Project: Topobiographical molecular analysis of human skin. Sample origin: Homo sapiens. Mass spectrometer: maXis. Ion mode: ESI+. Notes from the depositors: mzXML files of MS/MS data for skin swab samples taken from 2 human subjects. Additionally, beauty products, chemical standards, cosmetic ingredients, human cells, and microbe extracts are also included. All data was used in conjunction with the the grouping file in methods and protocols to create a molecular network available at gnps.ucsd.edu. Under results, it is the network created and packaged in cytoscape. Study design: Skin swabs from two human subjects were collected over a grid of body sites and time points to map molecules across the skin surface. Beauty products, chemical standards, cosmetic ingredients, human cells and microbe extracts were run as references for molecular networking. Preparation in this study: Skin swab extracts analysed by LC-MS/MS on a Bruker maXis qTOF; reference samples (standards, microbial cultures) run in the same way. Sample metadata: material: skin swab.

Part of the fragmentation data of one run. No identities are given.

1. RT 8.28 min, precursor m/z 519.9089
| m/z | rel. int. |
|---|---|
| 115.1125 | 16 |
| 117.0913 | 13 |
| 173.1541 | 32 |
| 174.1565 | 7 |
| 175.1324 | 8 |
| 214.1556 | 9 |
| 231.1948 | 15 |
| 233.1746 | 9 |
| 241.2012 | 4 |
| 243.1770 | 9 |
| 269.7208 | 17 |
| 270.2236 | 7 |
| 272.1949 | 10 |
| 289.2337 | 4 |
| 298.7411 | 8 |
| 299.2430 | 4 |
| 327.7635 | 4 |
| 330.2371 | 4 |
| 347.2773 | 3 |
| 356.7825 | 4 |
| 510.8931 | 100 |
| 511.3947 | 57 |
| 511.8929 | 26 |
| 512.3932 | 4 |
| 513.3691 | 36 |
| 513.8722 | 18 |
| 514.3739 | 10 |
| 514.8712 | 4 |
| 519.9069 | 38 |

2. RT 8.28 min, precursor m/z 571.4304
| m/z | rel. int. |
|---|---|
| 102.0685 | 8 |
| 124.0825 | 7 |
| 133.0878 | 31 |
| 144.0718 | 7 |
| 207.1091 | 6 |
| 213.1583 | 6 |
| 265.1469 | 6 |
| 266.9954 | 7 |
| 290.1594 | 7 |
| 341.3401 | 8 |
| 343.2234 | 6 |
| 358.2655 | 7 |
| 397.7020 | 8 |
| 413.2791 | 6 |
| 437.2661 | 7 |
| 530.8805 | 7 |
| 557.4114 | 7 |
| 562.9181 | 23 |
| 563.4174 | 20 |
| 563.9122 | 10 |
| 564.8677 | 7 |
| 565.8973 | 7 |
| 568.7245 | 8 |
| 569.3141 | 6 |
| 569.3878 | 8 |
| 569.4207 | 10 |
| 569.4547 | 9 |
| 571.4295 | 100 |

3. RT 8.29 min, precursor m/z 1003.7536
| m/z | rel. int. |
|---|---|
| 101.0959 | 8 |
| 103.0390 | 10 |
| 115.1117 | 28 |
| 117.0916 | 20 |
| 159.1420 | 8 |
| 167.0738 | 10 |
| 167.1021 | 8 |
| 173.1537 | 100 |
| 174.1577 | 20 |
| 175.1342 | 23 |
| 177.1539 | 9 |
| 191.1608 | 17 |
| 225.0407 | 8 |
| 231.1945 | 76 |
| 232.1996 | 21 |
| 233.1763 | 9 |
| 247.1928 | 9 |
| 249.2047 | 10 |
| 289.2344 | 52 |
| 311.2945 | 15 |
| 347.2816 | 11 |
| 350.2686 | 10 |
| 365.2939 | 17 |
| 405.3255 | 10 |
| 407.3048 | 22 |
| 465.3455 | 10 |
| 483.3718 | 13 |
| 522.4033 | 8 |
| 567.2841 | 10 |
| 830.4771 | 9 |
| 906.6803 | 11 |
| 907.6754 | 19 |
| 911.6367 | 16 |
| 999.5970 | 12 |
| 1000.7670 | 8 |
| 1003.7454 | 35 |

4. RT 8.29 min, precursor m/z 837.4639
| m/z | rel. int. |
|---|---|
| 91.0542 | 4 |
| 155.9776 | 5 |
| 161.1271 | 5 |
| 173.1178 | 6 |
| 199.9896 | 4 |
| 233.1777 | 4 |
| 235.1949 | 4 |
| 271.0815 | 4 |
| 278.2579 | 5 |
| 287.1531 | 4 |
| 336.7713 | 4 |
| 337.2677 | 4 |
| 346.9648 | 4 |
| 369.4338 | 4 |
| 371.2320 | 5 |
| 377.7225 | 5 |
| 423.2110 | 4 |
| 449.3258 | 8 |
| 479.3065 | 4 |
| 520.3286 | 5 |
| 524.3682 | 5 |
| 528.1675 | 4 |
| 610.8750 | 5 |
| 629.4713 | 5 |
| 652.4280 | 5 |
| 717.5073 | 30 |
| 718.5130 | 16 |
| 719.5150 | 7 |
| 721.5097 | 4 |
| 735.5206 | 8 |
| 736.5259 | 13 |
| 737.5291 | 13 |
| 738.5244 | 14 |
| 834.7374 | 5 |
| 835.5627 | 6 |
| 837.4592 | 100 |

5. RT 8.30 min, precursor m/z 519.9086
| m/z | rel. int. |
|---|---|
| 115.1114 | 22 |
| 117.0914 | 10 |
| 173.1537 | 53 |
| 174.1562 | 7 |
| 175.1328 | 6 |
| 214.1549 | 9 |
| 231.1954 | 17 |
| 233.1748 | 8 |
| 241.2004 | 6 |
| 243.1755 | 12 |
| 269.7194 | 17 |
| 270.2209 | 4 |
| 272.1982 | 11 |
| 289.2353 | 10 |
| 298.7406 | 11 |
| 301.2175 | 6 |
| 327.7600 | 5 |
| 330.2397 | 5 |
| 347.2760 | 6 |
| 385.8022 | 4 |
| 405.3214 | 5 |
| 510.8924 | 100 |
| 511.3937 | 59 |
| 511.8972 | 25 |
| 512.3919 | 6 |
| 513.3687 | 46 |
| 513.8718 | 27 |
| 514.3733 | 9 |
| 519.9061 | 41 |

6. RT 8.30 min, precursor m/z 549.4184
| m/z | rel. int. |
|---|---|
| 99.0462 | 8 |
| 113.0997 | 7 |
| 133.0891 | 13 |
| 137.0962 | 8 |
| 143.1046 | 10 |
| 144.0742 | 8 |
| 156.0993 | 7 |
| 177.1698 | 7 |
| 211.0959 | 10 |
| 221.1387 | 19 |
| 227.1260 | 17 |
| 227.1992 | 11 |
| 228.1355 | 7 |
| 245.1293 | 18 |
| 295.6957 | 7 |
| 341.2951 | 9 |
| 347.1797 | 8 |
| 347.3723 | 8 |
| 361.7322 | 9 |
| 373.0962 | 8 |
| 404.0872 | 7 |
| 466.2858 | 7 |
| 505.1931 | 8 |
| 511.4112 | 7 |
| 539.9988 | 8 |
| 540.9006 | 39 |
| 541.4092 | 21 |
| 541.9053 | 20 |
| 542.0493 | 9 |
| 543.3790 | 9 |
| 543.8825 | 14 |
| 544.3690 | 8 |
| 546.0077 | 8 |
| 547.3082 | 7 |
| 547.4257 | 10 |
| 549.4152 | 100 |

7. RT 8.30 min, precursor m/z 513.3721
| m/z | rel. int. |
|---|---|
| 115.0771 | 6 |
| 115.1122 | 38 |
| 117.0901 | 50 |
| 118.0928 | 8 |
| 137.1063 | 8 |
| 159.1381 | 6 |
| 173.1542 | 100 |
| 174.1573 | 13 |
| 175.1330 | 37 |
| 176.1335 | 7 |
| 185.1346 | 25 |
| 191.1617 | 6 |
| 193.1452 | 8 |
| 203.1630 | 12 |
| 214.1536 | 16 |
| 231.1947 | 43 |
| 232.1954 | 7 |
| 233.1720 | 26 |
| 234.1790 | 7 |
| 249.2021 | 6 |
| 251.1835 | 7 |
| 272.6977 | 8 |
| 289.2351 | 17 |
| 290.2419 | 6 |
| 291.2212 | 15 |
| 311.2227 | 7 |
| 347.2766 | 9 |
| 349.2575 | 6 |
| 365.2867 | 7 |
| 405.3234 | 13 |
| 406.3265 | 6 |
| 407.3035 | 8 |
| 408.3091 | 8 |
| 424.3253 | 7 |
| 429.2782 | 7 |
| 482.3755 | 8 |

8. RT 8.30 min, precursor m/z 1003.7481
| m/z | rel. int. |
|---|---|
| 100.0380 | 6 |
| 115.1127 | 25 |
| 117.0907 | 10 |
| 118.0937 | 6 |
| 141.0877 | 7 |
| 173.1540 | 100 |
| 174.1573 | 7 |
| 175.1323 | 12 |
| 175.1722 | 10 |
| 179.0484 | 5 |
| 228.0391 | 6 |
| 231.1632 | 9 |
| 231.1952 | 50 |
| 232.2016 | 12 |
| 233.1758 | 9 |
| 237.0800 | 6 |
| 247.2085 | 5 |
| 249.2045 | 9 |
| 259.1371 | 5 |
| 260.1815 | 6 |
| 275.1261 | 7 |
| 285.7264 | 5 |
| 289.2358 | 36 |
| 290.2411 | 9 |
| 291.2228 | 8 |
| 347.2812 | 10 |
| 365.2841 | 9 |
| 407.3003 | 6 |
| 508.3615 | 8 |
| 521.3950 | 6 |
| 573.4426 | 6 |
| 639.4772 | 9 |
| 674.4116 | 6 |
| 797.5390 | 6 |
| 906.6678 | 11 |
| 1003.7528 | 15 |

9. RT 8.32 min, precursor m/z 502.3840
| m/z | rel. int. |
|---|---|
| 109.1008 | 9 |
| 115.0777 | 9 |
| 115.1122 | 40 |
| 116.1155 | 19 |
| 117.0924 | 16 |
| 118.0971 | 9 |
| 145.1243 | 11 |
| 173.1140 | 9 |
| 173.1529 | 100 |
| 173.1962 | 9 |
| 174.1578 | 9 |
| 175.1349 | 33 |
| 229.1469 | 24 |
| 230.1464 | 9 |
| 231.1920 | 14 |
| 232.1872 | 23 |
| 233.1740 | 45 |
| 234.1798 | 18 |
| 235.2137 | 9 |
| 262.1992 | 10 |
| 275.1623 | 9 |
| 291.2140 | 34 |
| 313.2691 | 17 |
| 349.2560 | 26 |
| 367.2622 | 14 |
| 368.2741 | 12 |
| 395.8011 | 20 |
| 406.3123 | 9 |
| 425.3164 | 18 |
| 464.8356 | 9 |
| 467.3739 | 42 |
| 469.3841 | 16 |
| 485.3732 | 9 |
| 499.3614 | 9 |
| 499.3985 | 19 |
| 500.3946 | 12 |

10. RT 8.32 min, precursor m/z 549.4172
| m/z | rel. int. |
|---|---|
| 115.9656 | 9 |
| 124.0780 | 9 |
| 127.1149 | 9 |
| 133.0856 | 11 |
| 141.1113 | 8 |
| 173.1492 | 14 |
| 177.1102 | 9 |
| 199.1862 | 11 |
| 200.1724 | 10 |
| 211.2410 | 8 |
| 227.2035 | 25 |
| 228.1278 | 10 |
| 265.2148 | 8 |
| 267.2065 | 8 |
| 274.1771 | 9 |
| 289.1611 | 8 |
| 291.2033 | 9 |
| 298.3579 | 9 |
| 320.1756 | 9 |
| 339.2825 | 9 |
| 407.2626 | 9 |
| 414.7596 | 11 |
| 447.3429 | 8 |
| 465.8606 | 8 |
| 508.3572 | 9 |
| 537.0020 | 9 |
| 540.9019 | 29 |
| 540.9755 | 9 |
| 541.3978 | 15 |
| 542.4500 | 10 |
| 542.9178 | 9 |
| 543.3737 | 17 |
| 547.3343 | 13 |
| 547.3969 | 12 |
| 547.5137 | 19 |
| 549.4159 | 100 |

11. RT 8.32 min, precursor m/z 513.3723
| m/z | rel. int. |
|---|---|
| 115.1114 | 29 |
| 116.1160 | 7 |
| 117.0921 | 32 |
| 118.0992 | 6 |
| 126.1037 | 6 |
| 145.1247 | 10 |
| 173.1541 | 100 |
| 174.1577 | 13 |
| 175.1365 | 16 |
| 185.1368 | 18 |
| 214.1555 | 17 |
| 231.1952 | 43 |
| 232.1996 | 18 |
| 233.1759 | 41 |
| 234.1775 | 9 |
| 239.1692 | 6 |
| 240.1264 | 6 |
| 243.1677 | 7 |
| 251.1856 | 10 |
| 261.1990 | 10 |
| 272.1953 | 6 |
| 289.2402 | 23 |
| 291.2256 | 11 |
| 311.2165 | 6 |
| 327.7584 | 6 |
| 332.2224 | 7 |
| 347.2796 | 11 |
| 349.2586 | 12 |
| 369.2757 | 7 |
| 371.2495 | 13 |
| 408.3236 | 6 |
| 422.3414 | 6 |
| 429.2773 | 10 |
| 480.3886 | 6 |
| 506.3510 | 7 |
| 511.3958 | 16 |

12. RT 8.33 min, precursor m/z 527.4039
| m/z | rel. int. |
|---|---|
| 117.0945 | 6 |
| 128.1481 | 6 |
| 164.1086 | 6 |
| 177.1126 | 12 |
| 191.1815 | 8 |
| 208.1518 | 6 |
| 225.2554 | 6 |
| 229.1457 | 9 |
| 239.1876 | 6 |
| 253.2878 | 8 |
| 254.2443 | 6 |
| 299.1827 | 12 |
| 325.2903 | 6 |
| 339.2801 | 9 |
| 341.3452 | 7 |
| 393.2382 | 7 |
| 443.2691 | 6 |
| 455.3343 | 7 |
| 481.2627 | 9 |
| 491.3705 | 6 |
| 493.3906 | 15 |
| 510.3720 | 8 |
| 517.4255 | 6 |
| 518.8889 | 60 |
| 519.3953 | 52 |
| 519.8945 | 16 |
| 521.1559 | 6 |
| 521.3630 | 18 |
| 521.8687 | 12 |
| 522.3732 | 8 |
| 524.2224 | 6 |
| 524.3613 | 81 |
| 524.8618 | 78 |
| 525.3632 | 32 |
| 525.8644 | 9 |
| 527.4019 | 100 |

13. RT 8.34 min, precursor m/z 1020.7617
| m/z | rel. int. |
|---|---|
| 115.1118 | 4 |
| 117.0928 | 2 |
| 173.1539 | 6 |
| 175.1326 | 1 |
| 191.1623 | 1 |
| 231.1934 | 4 |
| 232.2013 | 1 |
| 233.1744 | 1 |
| 241.2676 | 1 |
| 289.2379 | 3 |
| 291.2100 | 1 |
| 306.2358 | 1 |
| 309.2842 | 1 |
| 330.2106 | 1 |
| 347.2836 | 2 |
| 405.3220 | 1 |
| 406.3203 | 1 |
| 424.3582 | 1 |
| 463.3579 | 3 |
| 491.4789 | 1 |
| 523.3715 | 1 |
| 539.9385 | 1 |
| 551.2371 | 1 |
| 642.3661 | 1 |
| 657.2867 | 1 |
| 695.5262 | 1 |
| 732.5043 | 1 |
| 1003.7581 | 2 |
| 1004.7427 | 2 |
| 1009.1403 | 1 |
| 1009.4371 | 1 |
| 1011.1497 | 1 |
| 1017.6826 | 1 |
| 1018.7660 | 3 |
| 1019.0776 | 2 |
| 1020.7751 | 100 |

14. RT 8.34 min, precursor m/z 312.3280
| m/z | rel. int. |
|---|---|
| 116.1113 | 7 |
| 153.0909 | 8 |
| 294.3058 | 8 |
| 312.3263 | 100 |

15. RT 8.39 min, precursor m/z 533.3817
| m/z | rel. int. |
|---|---|
| 107.0839 | 8 |
| 117.0192 | 8 |
| 117.0939 | 9 |
| 129.0627 | 7 |
| 133.0878 | 7 |
| 135.1161 | 7 |
| 141.1171 | 6 |
| 173.1099 | 7 |
| 188.1014 | 7 |
| 199.1778 | 7 |
| 206.1659 | 7 |
| 218.2037 | 7 |
| 227.2171 | 9 |
| 265.0173 | 7 |
| 284.7190 | 9 |
| 292.2220 | 9 |
| 307.2352 | 7 |
| 311.2909 | 7 |
| 337.6840 | 8 |
| 340.2867 | 7 |
| 361.3390 | 7 |
| 384.3398 | 7 |
| 389.8902 | 7 |
| 397.2739 | 7 |
| 451.4354 | 8 |
| 486.8311 | 7 |
| 513.3588 | 7 |
| 517.4085 | 6 |
| 530.3500 | 7 |
| 531.3333 | 10 |
| 531.3676 | 8 |
| 533.3809 | 100 |

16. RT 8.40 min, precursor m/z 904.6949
| m/z | rel. int. |
|---|---|
| 121.0997 | 4 |
| 133.0878 | 8 |
| 176.1049 | 4 |
| 185.1572 | 5 |
| 225.1540 | 4 |
| 233.0805 | 4 |
| 233.1958 | 3 |
| 249.0517 | 3 |
| 273.1673 | 3 |
| 277.0652 | 4 |
| 293.2187 | 4 |
| 306.8102 | 4 |
| 341.3327 | 4 |
| 342.3473 | 4 |
| 365.1357 | 4 |
| 382.8013 | 3 |
| 477.3540 | 3 |
| 499.3114 | 4 |
| 530.3400 | 3 |
| 532.7327 | 4 |
| 535.4574 | 4 |
| 613.3499 | 3 |
| 788.5190 | 4 |
| 818.9834 | 3 |
| 884.7073 | 2 |
| 887.6750 | 8 |
| 888.0613 | 4 |
| 888.6693 | 9 |
| 897.3579 | 4 |
| 901.6392 | 3 |
| 902.1016 | 4 |
| 902.2005 | 3 |
| 902.6470 | 3 |
| 904.6929 | 100 |

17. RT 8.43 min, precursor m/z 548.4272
| m/z | rel. int. |
|---|---|
| 115.1132 | 10 |
| 117.0928 | 5 |
| 173.1532 | 17 |
| 174.1535 | 4 |
| 175.1306 | 6 |
| 214.1545 | 9 |
| 231.1926 | 11 |
| 233.1742 | 9 |
| 241.2028 | 6 |
| 243.1760 | 7 |
| 269.7191 | 14 |
| 270.2201 | 9 |
| 272.2010 | 5 |
| 298.7396 | 11 |
| 301.2190 | 4 |
| 327.7564 | 8 |
| 330.2412 | 5 |
| 347.2795 | 4 |
| 366.2922 | 4 |
| 369.2567 | 5 |
| 385.8047 | 5 |
| 539.9130 | 65 |
| 540.4136 | 58 |
| 540.9146 | 12 |
| 541.4098 | 7 |
| 542.3890 | 23 |
| 542.8884 | 7 |
| 546.3256 | 5 |
| 546.4983 | 5 |
| 548.4258 | 100 |

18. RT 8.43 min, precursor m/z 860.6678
| m/z | rel. int. |
|---|---|
| 89.0618 | 4 |
| 133.0858 | 4 |
| 143.1117 | 4 |
| 149.0176 | 4 |
| 171.1406 | 4 |
| 183.2172 | 4 |
| 215.1368 | 4 |
| 227.1982 | 4 |
| 237.0677 | 4 |
| 293.1814 | 5 |
| 337.0998 | 4 |
| 341.3381 | 4 |
| 385.3767 | 3 |
| 463.3495 | 6 |
| 469.3303 | 4 |
| 473.4065 | 5 |
| 492.3471 | 3 |
| 562.4171 | 4 |
| 603.3467 | 2 |
| 623.3408 | 5 |
| 843.5630 | 7 |
| 843.6349 | 6 |
| 844.6422 | 8 |
| 845.6529 | 4 |
| 856.5301 | 4 |
| 857.3915 | 5 |
| 860.6688 | 100 |

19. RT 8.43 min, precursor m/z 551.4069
| m/z | rel. int. |
|---|---|
| 115.1120 | 21 |
| 117.0916 | 6 |
| 173.1542 | 28 |
| 214.1537 | 8 |
| 231.1942 | 11 |
| 233.1744 | 6 |
| 243.1772 | 10 |
| 251.1872 | 9 |
| 269.7171 | 12 |
| 272.1955 | 8 |
| 289.2355 | 6 |
| 291.2170 | 7 |
| 298.7367 | 8 |
| 299.2429 | 8 |
| 517.5206 | 10 |
| 539.7338 | 6 |
| 539.9128 | 34 |
| 540.0034 | 9 |
| 540.4137 | 27 |
| 540.9166 | 31 |
| 541.4130 | 9 |
| 542.3924 | 21 |
| 542.8884 | 18 |
| 543.3960 | 14 |
| 543.9133 | 7 |
| 548.4245 | 55 |
| 548.9280 | 71 |
| 549.4310 | 23 |
| 551.4072 | 100 |

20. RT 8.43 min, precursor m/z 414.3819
| m/z | rel. int. |
|---|---|
| 105.0700 | 29 |
| 107.0857 | 8 |
| 111.1178 | 11 |
| 119.0860 | 10 |
| 129.0719 | 12 |
| 131.0842 | 13 |
| 137.1319 | 8 |
| 142.0780 | 9 |
| 145.1016 | 10 |
| 147.1169 | 24 |
| 158.1079 | 8 |
| 159.1142 | 20 |
| 161.1335 | 11 |
| 171.1159 | 10 |
| 173.1284 | 12 |
| 173.1454 | 12 |
| 177.1317 | 22 |
| 189.0128 | 12 |
| 201.1663 | 8 |
| 213.1644 | 19 |
| 215.1854 | 9 |
| 217.1582 | 10 |
| 219.1747 | 12 |
| 237.0463 | 8 |
| 247.2420 | 16 |
| 255.2127 | 13 |
| 260.2104 | 9 |
| 273.2192 | 8 |
| 301.1380 | 45 |
| 302.1466 | 21 |
| 353.3179 | 9 |
| 395.3669 | 100 |
| 396.3694 | 42 |
| 397.3749 | 15 |
| 412.3671 | 10 |
| 414.3806 | 52 |

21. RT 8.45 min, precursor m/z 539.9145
| m/z | rel. int. |
|---|---|
| 115.1114 | 20 |
| 117.0896 | 18 |
| 173.1535 | 49 |
| 174.1580 | 14 |
| 175.1318 | 27 |
| 176.1385 | 7 |
| 214.1547 | 31 |
| 231.1978 | 32 |
| 233.1747 | 21 |
| 241.2010 | 9 |
| 243.1775 | 12 |
| 269.7197 | 28 |
| 270.2245 | 16 |
| 270.7168 | 11 |
| 272.1979 | 8 |
| 289.2356 | 7 |
| 290.2441 | 9 |
| 291.2197 | 8 |
| 298.7410 | 29 |
| 299.2391 | 6 |
| 327.7591 | 14 |
| 330.2451 | 8 |
| 347.2773 | 13 |
| 357.2787 | 10 |
| 366.2955 | 8 |
| 371.2467 | 10 |
| 405.3236 | 10 |
| 406.3164 | 10 |
| 413.2590 | 8 |
| 414.8124 | 9 |
| 539.9130 | 100 |

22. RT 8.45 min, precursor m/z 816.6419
| m/z | rel. int. |
|---|---|
| 97.1028 | 3 |
| 115.0724 | 3 |
| 127.1486 | 4 |
| 131.0702 | 3 |
| 174.1317 | 3 |
| 177.1129 | 3 |
| 185.1545 | 3 |
| 194.1233 | 3 |
| 219.0475 | 3 |
| 222.1154 | 3 |
| 227.1978 | 5 |
| 229.2012 | 3 |
| 241.9445 | 3 |
| 267.1124 | 3 |
| 277.1480 | 3 |
| 299.1519 | 3 |
| 369.2581 | 4 |
| 398.2772 | 3 |
| 413.2724 | 5 |
| 427.3287 | 5 |
| 429.2363 | 24 |
| 429.8189 | 4 |
| 430.0703 | 3 |
| 430.1611 | 3 |
| 430.2464 | 7 |
| 431.2208 | 3 |
| 438.3145 | 3 |
| 557.4256 | 4 |
| 775.3265 | 3 |
| 799.6113 | 9 |
| 800.6203 | 9 |
| 813.5221 | 4 |
| 813.6383 | 5 |
| 814.5427 | 4 |
| 814.6206 | 6 |
| 816.6422 | 100 |

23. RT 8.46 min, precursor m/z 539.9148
| m/z | rel. int. |
|---|---|
| 115.1109 | 36 |
| 117.0914 | 32 |
| 173.1535 | 96 |
| 174.1561 | 10 |
| 175.1341 | 26 |
| 185.1311 | 7 |
| 193.1398 | 7 |
| 214.1568 | 17 |
| 231.1963 | 27 |
| 232.2004 | 13 |
| 233.1740 | 17 |
| 241.2005 | 7 |
| 243.1732 | 13 |
| 250.2099 | 7 |
| 261.2066 | 8 |
| 269.7196 | 25 |
| 270.2219 | 18 |
| 272.1982 | 10 |
| 289.2370 | 23 |
| 291.2172 | 9 |
| 298.7420 | 48 |
| 299.2373 | 13 |
| 327.7563 | 30 |
| 328.2627 | 8 |
| 356.7802 | 7 |
| 357.7801 | 7 |
| 365.2970 | 7 |
| 371.2473 | 7 |
| 387.2694 | 8 |
| 405.3220 | 11 |
| 427.3108 | 7 |
| 463.3692 | 12 |
| 539.9113 | 100 |

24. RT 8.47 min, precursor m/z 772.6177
| m/z | rel. int. |
|---|---|
| 115.0745 | 4 |
| 133.0854 | 3 |
| 148.0629 | 3 |
| 154.1208 | 3 |
| 161.1018 | 3 |
| 170.1977 | 4 |
| 175.1379 | 4 |
| 209.1886 | 3 |
| 220.1168 | 3 |
| 228.2072 | 3 |
| 231.1983 | 3 |
| 253.2973 | 3 |
| 279.2337 | 3 |
| 297.3114 | 3 |
| 353.1956 | 4 |
| 373.1969 | 2 |
| 385.3730 | 5 |
| 386.3703 | 2 |
| 386.9709 | 3 |
| 397.2421 | 3 |
| 414.2415 | 3 |
| 429.3984 | 4 |
| 445.1194 | 2 |
| 491.4565 | 2 |
| 503.3029 | 5 |
| 504.3040 | 5 |
| 708.5218 | 3 |
| 731.5576 | 3 |
| 733.5163 | 3 |
| 755.5821 | 10 |
| 756.5852 | 5 |
| 757.5989 | 2 |
| 769.5798 | 3 |
| 770.5476 | 3 |
| 772.6127 | 100 |

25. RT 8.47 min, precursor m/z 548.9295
| m/z | rel. int. |
|---|---|
| 115.1125 | 18 |
| 117.0915 | 8 |
| 173.1539 | 41 |
| 174.1567 | 6 |
| 175.1334 | 6 |
| 214.1565 | 4 |
| 231.1965 | 13 |
| 233.1750 | 9 |
| 243.1764 | 8 |
| 251.1876 | 5 |
| 269.7209 | 15 |
| 270.2201 | 6 |
| 272.1973 | 9 |
| 289.2372 | 11 |
| 298.7420 | 14 |
| 299.2418 | 5 |
| 301.2167 | 7 |
| 301.7199 | 5 |
| 327.7610 | 7 |
| 330.2402 | 5 |
| 347.2816 | 7 |
| 356.7798 | 4 |
| 539.9134 | 100 |
| 540.4153 | 65 |
| 540.9154 | 25 |
| 541.4178 | 13 |
| 542.3917 | 26 |
| 542.8926 | 12 |
| 543.3922 | 10 |
| 548.9280 | 94 |

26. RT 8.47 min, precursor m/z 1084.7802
| m/z | rel. int. |
|---|---|
| 101.0946 | 1 |
| 117.0956 | 1 |
| 118.0942 | 2 |
| 128.0828 | 2 |
| 173.1541 | 2 |
| 189.1007 | 2 |
| 231.1910 | 2 |
| 233.1685 | 2 |
| 289.1476 | 2 |
| 359.0184 | 1 |
| 365.1927 | 2 |
| 402.9009 | 2 |
| 403.3121 | 2 |
| 411.2162 | 2 |
| 580.3762 | 2 |
| 988.6555 | 2 |
| 1001.1723 | 1 |
| 1006.0667 | 2 |
| 1007.3221 | 2 |
| 1063.7695 | 1 |
| 1079.8230 | 9 |
| 1080.8213 | 21 |
| 1081.6450 | 1 |
| 1081.6956 | 2 |
| 1081.8208 | 6 |
| 1081.9502 | 1 |
| 1082.2838 | 1 |
| 1082.4690 | 1 |
| 1082.8220 | 4 |
| 1082.9845 | 2 |
| 1083.0922 | 1 |
| 1083.2329 | 2 |
| 1084.7780 | 100 |

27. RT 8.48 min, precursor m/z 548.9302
| m/z | rel. int. |
|---|---|
| 115.1117 | 17 |
| 117.0908 | 18 |
| 173.1534 | 43 |
| 174.1578 | 3 |
| 175.1333 | 8 |
| 214.1551 | 10 |
| 231.1955 | 17 |
| 232.1999 | 3 |
| 233.1753 | 14 |
| 241.2005 | 6 |
| 243.1758 | 7 |
| 269.7196 | 16 |
| 270.2206 | 5 |
| 272.1972 | 11 |
| 289.2365 | 7 |
| 298.7388 | 18 |
| 299.2406 | 6 |
| 301.2187 | 5 |
| 327.7596 | 9 |
| 328.2647 | 6 |
| 347.2772 | 3 |
| 405.3194 | 5 |
| 539.9138 | 100 |
| 540.4147 | 84 |
| 540.9149 | 25 |
| 541.4171 | 10 |
| 542.3901 | 41 |
| 542.8901 | 17 |
| 543.3927 | 10 |
| 548.9275 | 90 |

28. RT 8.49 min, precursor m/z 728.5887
| m/z | rel. int. |
|---|---|
| 115.1150 | 4 |
| 117.0878 | 5 |
| 133.0831 | 6 |
| 145.1044 | 5 |
| 155.1096 | 5 |
| 157.0869 | 5 |
| 161.1168 | 5 |
| 177.1106 | 4 |
| 177.1669 | 5 |
| 199.1075 | 5 |
| 205.1543 | 5 |
| 225.2194 | 4 |
| 227.1301 | 5 |
| 265.1663 | 5 |
| 267.1803 | 5 |
| 291.2099 | 5 |
| 299.9533 | 5 |
| 309.2782 | 5 |
| 311.2996 | 4 |
| 337.1063 | 9 |
| 338.2686 | 5 |
| 353.2173 | 4 |
| 417.2614 | 5 |
| 418.0944 | 5 |
| 447.0903 | 5 |
| 469.3944 | 5 |
| 554.1721 | 5 |
| 570.4624 | 4 |
| 570.5081 | 5 |
| 591.5217 | 5 |
| 710.0781 | 7 |
| 711.5593 | 25 |
| 712.5717 | 16 |
| 713.5731 | 8 |
| 722.4279 | 6 |
| 728.5870 | 100 |

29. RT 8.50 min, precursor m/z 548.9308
| m/z | rel. int. |
|---|---|
| 115.1116 | 17 |
| 117.0915 | 11 |
| 173.1538 | 33 |
| 174.1554 | 4 |
| 175.1333 | 6 |
| 214.1553 | 5 |
| 231.1963 | 16 |
| 233.1757 | 8 |
| 241.1986 | 4 |
| 243.1769 | 7 |
| 269.7186 | 12 |
| 270.2191 | 3 |
| 272.1979 | 8 |
| 289.2361 | 5 |
| 298.7401 | 11 |
| 299.2422 | 4 |
| 301.2193 | 4 |
| 327.7614 | 9 |
| 347.2791 | 4 |
| 405.3189 | 3 |
| 539.9127 | 100 |
| 540.4137 | 59 |
| 540.9169 | 20 |
| 541.4151 | 6 |
| 542.3909 | 38 |
| 542.8922 | 16 |
| 543.3922 | 7 |
| 543.8998 | 4 |
| 548.9277 | 72 |

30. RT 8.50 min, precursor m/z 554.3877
| m/z | rel. int. |
|---|---|
| 115.1120 | 8 |
| 117.0940 | 10 |
| 173.1536 | 16 |
| 185.1343 | 4 |
| 214.1549 | 9 |
| 231.1924 | 8 |
| 232.1976 | 5 |
| 233.1723 | 4 |
| 243.1753 | 8 |
| 272.1961 | 8 |
| 272.6971 | 4 |
| 301.2193 | 7 |
| 301.7178 | 5 |
| 371.2377 | 7 |
| 542.3911 | 22 |
| 542.8915 | 30 |
| 543.3923 | 27 |
| 543.8939 | 4 |
| 550.9041 | 55 |
| 551.4055 | 100 |
| 551.9070 | 76 |
| 552.4061 | 26 |
| 552.4868 | 6 |
| 554.3859 | 36 |

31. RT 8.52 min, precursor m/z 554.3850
| m/z | rel. int. |
|---|---|
| 115.1109 | 14 |
| 117.0917 | 4 |
| 173.1541 | 19 |
| 174.1561 | 5 |
| 175.1351 | 3 |
| 185.1340 | 4 |
| 214.1531 | 13 |
| 215.1549 | 3 |
| 231.1964 | 11 |
| 243.1778 | 12 |
| 272.1991 | 9 |
| 272.7029 | 7 |
| 330.2408 | 4 |
| 330.7378 | 4 |
| 446.3154 | 4 |
| 542.3918 | 20 |
| 542.8924 | 32 |
| 543.3920 | 26 |
| 543.8908 | 5 |
| 544.4006 | 5 |
| 550.9030 | 71 |
| 551.4059 | 100 |
| 551.9077 | 76 |
| 552.4079 | 24 |
| 554.3835 | 51 |

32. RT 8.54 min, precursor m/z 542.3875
| m/z | rel. int. |
|---|---|
| 115.1114 | 57 |
| 117.0900 | 26 |
| 173.1536 | 100 |
| 174.1557 | 11 |
| 175.1331 | 17 |
| 214.1551 | 25 |
| 231.1956 | 35 |
| 233.1762 | 36 |
| 243.1521 | 11 |
| 243.1766 | 37 |
| 265.2699 | 9 |
| 269.7210 | 14 |
| 270.2237 | 22 |
| 270.7104 | 14 |
| 272.1996 | 23 |
| 289.2371 | 13 |
| 291.2206 | 11 |
| 298.7419 | 28 |
| 347.2821 | 23 |
| 349.2559 | 19 |
| 359.7664 | 13 |
| 365.2896 | 20 |
| 369.2636 | 11 |
| 388.2784 | 10 |
| 405.3185 | 13 |
| 539.9133 | 94 |
| 540.4121 | 75 |
| 542.3918 | 38 |

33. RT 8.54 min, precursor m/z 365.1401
| m/z | rel. int. |
|---|---|
| 91.0618 | 6 |
| 147.9565 | 5 |
| 163.0711 | 5 |
| 243.0983 | 8 |
| 245.1122 | 5 |
| 365.1375 | 100 |

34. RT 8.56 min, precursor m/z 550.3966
| m/z | rel. int. |
|---|---|
| 115.1120 | 20 |
| 117.0911 | 18 |
| 173.1543 | 21 |
| 174.1561 | 10 |
| 175.1344 | 13 |
| 185.1275 | 8 |
| 231.1950 | 24 |
| 232.1972 | 9 |
| 233.1757 | 13 |
| 255.1568 | 8 |
| 269.7205 | 12 |
| 271.2420 | 9 |
| 291.2175 | 11 |
| 405.3187 | 9 |
| 429.2835 | 8 |
| 539.9138 | 92 |
| 540.4156 | 47 |
| 540.9129 | 29 |
| 541.4199 | 9 |
| 542.3902 | 46 |
| 542.8883 | 28 |
| 543.3980 | 13 |
| 543.9129 | 13 |
| 547.4203 | 15 |
| 547.4861 | 8 |
| 547.9207 | 11 |
| 548.4265 | 100 |
| 550.4003 | 23 |

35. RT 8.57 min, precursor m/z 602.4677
| m/z | rel. int. |
|---|---|
| 93.0687 | 12 |
| 107.0902 | 24 |
| 109.0952 | 9 |
| 121.0976 | 11 |
| 124.0847 | 9 |
| 159.1396 | 11 |
| 162.0091 | 11 |
| 185.1492 | 9 |
| 187.1320 | 11 |
| 194.9913 | 9 |
| 199.0209 | 10 |
| 206.1460 | 12 |
| 213.0772 | 9 |
| 223.1538 | 10 |
| 261.1446 | 11 |
| 267.2197 | 10 |
| 269.2473 | 17 |
| 286.2644 | 10 |
| 297.1848 | 10 |
| 305.1688 | 12 |
| 331.2955 | 9 |
| 336.8737 | 12 |
| 409.2152 | 13 |
| 413.3844 | 11 |
| 419.3154 | 11 |
| 443.3029 | 9 |
| 447.3432 | 9 |
| 543.6550 | 12 |
| 561.2015 | 10 |
| 571.4197 | 9 |
| 587.5352 | 10 |
| 599.4616 | 15 |
| 599.5203 | 9 |
| 600.2975 | 11 |
| 600.4423 | 9 |
| 602.4684 | 100 |

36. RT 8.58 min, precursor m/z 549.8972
| m/z | rel. int. |
|---|---|
| 115.1124 | 33 |
| 123.1122 | 22 |
| 163.1524 | 21 |
| 173.1513 | 60 |
| 174.1563 | 27 |
| 175.1337 | 34 |
| 231.1936 | 31 |
| 233.1774 | 31 |
| 243.1693 | 22 |
| 269.7174 | 33 |
| 283.1720 | 49 |
| 295.2276 | 27 |
| 298.7450 | 24 |
| 301.2179 | 20 |
| 328.2771 | 29 |
| 385.2288 | 23 |
| 394.8131 | 21 |
| 417.7982 | 21 |
| 535.4520 | 100 |
| 536.4554 | 24 |
| 539.9149 | 94 |
| 540.4109 | 67 |
| 540.5010 | 25 |
| 540.9135 | 36 |
| 541.4183 | 31 |
| 542.3859 | 45 |
| 542.9019 | 33 |
| 546.9080 | 27 |
| 547.4219 | 40 |
| 547.5048 | 26 |
| 547.9199 | 25 |
| 549.8999 | 35 |

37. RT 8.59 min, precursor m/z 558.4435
| m/z | rel. int. |
|---|---|
| 95.0877 | 13 |
| 117.0903 | 18 |
| 172.0966 | 10 |
| 173.1519 | 9 |
| 176.9873 | 9 |
| 183.0666 | 9 |
| 185.1140 | 9 |
| 214.9648 | 10 |
| 219.1152 | 9 |
| 233.1717 | 9 |
| 254.2445 | 9 |
| 255.2341 | 11 |
| 273.1975 | 7 |
| 280.1849 | 10 |
| 314.2729 | 9 |
| 322.1426 | 9 |
| 443.3112 | 10 |
| 461.8914 | 9 |
| 534.0922 | 9 |
| 538.5178 | 7 |
| 555.3937 | 6 |
| 556.4667 | 8 |
| 556.7453 | 12 |
| 556.7852 | 6 |
| 558.4417 | 100 |

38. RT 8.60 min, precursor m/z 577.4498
| m/z | rel. int. |
|---|---|
| 108.0862 | 5 |
| 115.0822 | 5 |
| 115.1112 | 6 |
| 117.0881 | 4 |
| 118.0604 | 4 |
| 173.1526 | 19 |
| 175.1317 | 5 |
| 214.1596 | 7 |
| 227.2052 | 4 |
| 231.1942 | 7 |
| 233.1762 | 5 |
| 251.1897 | 5 |
| 269.7172 | 7 |
| 272.1907 | 7 |
| 278.7224 | 6 |
| 283.1913 | 4 |
| 291.2203 | 6 |
| 295.2291 | 4 |
| 298.7373 | 8 |
| 301.7192 | 4 |
| 327.7628 | 4 |
| 338.2286 | 4 |
| 388.7917 | 4 |
| 568.9350 | 36 |
| 569.4360 | 29 |
| 569.5544 | 4 |
| 569.9333 | 5 |
| 570.0419 | 5 |
| 570.4397 | 5 |
| 571.4069 | 17 |
| 574.4120 | 4 |
| 574.5327 | 4 |
| 575.3902 | 5 |
| 575.4254 | 7 |
| 575.4602 | 9 |
| 577.4468 | 100 |

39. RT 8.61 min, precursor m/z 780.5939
| m/z | rel. int. |
|---|---|
| 101.0652 | 7 |
| 115.1085 | 6 |
| 116.1129 | 8 |
| 117.0950 | 7 |
| 118.0971 | 7 |
| 133.0878 | 7 |
| 173.1550 | 8 |
| 187.1510 | 8 |
| 204.1440 | 7 |
| 215.1221 | 7 |
| 215.1630 | 8 |
| 233.1763 | 14 |
| 255.2318 | 9 |
| 269.2449 | 8 |
| 287.1463 | 7 |
| 337.1068 | 16 |
| 338.1057 | 10 |
| 355.0913 | 10 |
| 365.1358 | 11 |
| 415.8172 | 7 |
| 465.3659 | 12 |
| 479.3717 | 7 |
| 625.3974 | 6 |
| 661.9180 | 8 |
| 732.8704 | 6 |
| 765.4980 | 8 |
| 773.7051 | 7 |
| 774.1034 | 6 |
| 777.5741 | 14 |
| 778.2163 | 7 |
| 778.5608 | 7 |
| 780.5939 | 100 |

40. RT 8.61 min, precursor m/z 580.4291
| m/z | rel. int. |
|---|---|
| 115.1115 | 12 |
| 117.0903 | 16 |
| 173.1547 | 38 |
| 174.1561 | 11 |
| 175.1387 | 12 |
| 231.1949 | 11 |
| 233.1753 | 15 |
| 243.1776 | 14 |
| 291.2111 | 10 |
| 299.2404 | 19 |
| 301.2127 | 16 |
| 311.2162 | 12 |
| 347.2846 | 16 |
| 357.2839 | 12 |
| 429.2954 | 11 |
| 445.3100 | 10 |
| 568.9338 | 63 |
| 569.4371 | 37 |
| 569.5165 | 9 |
| 569.9394 | 26 |
| 570.4291 | 12 |
| 571.4107 | 32 |
| 571.9146 | 19 |
| 572.4079 | 19 |
| 575.7681 | 9 |
| 577.3950 | 10 |
| 577.4514 | 61 |
| 577.9506 | 100 |
| 578.4500 | 64 |
| 578.6904 | 9 |
| 580.4262 | 77 |
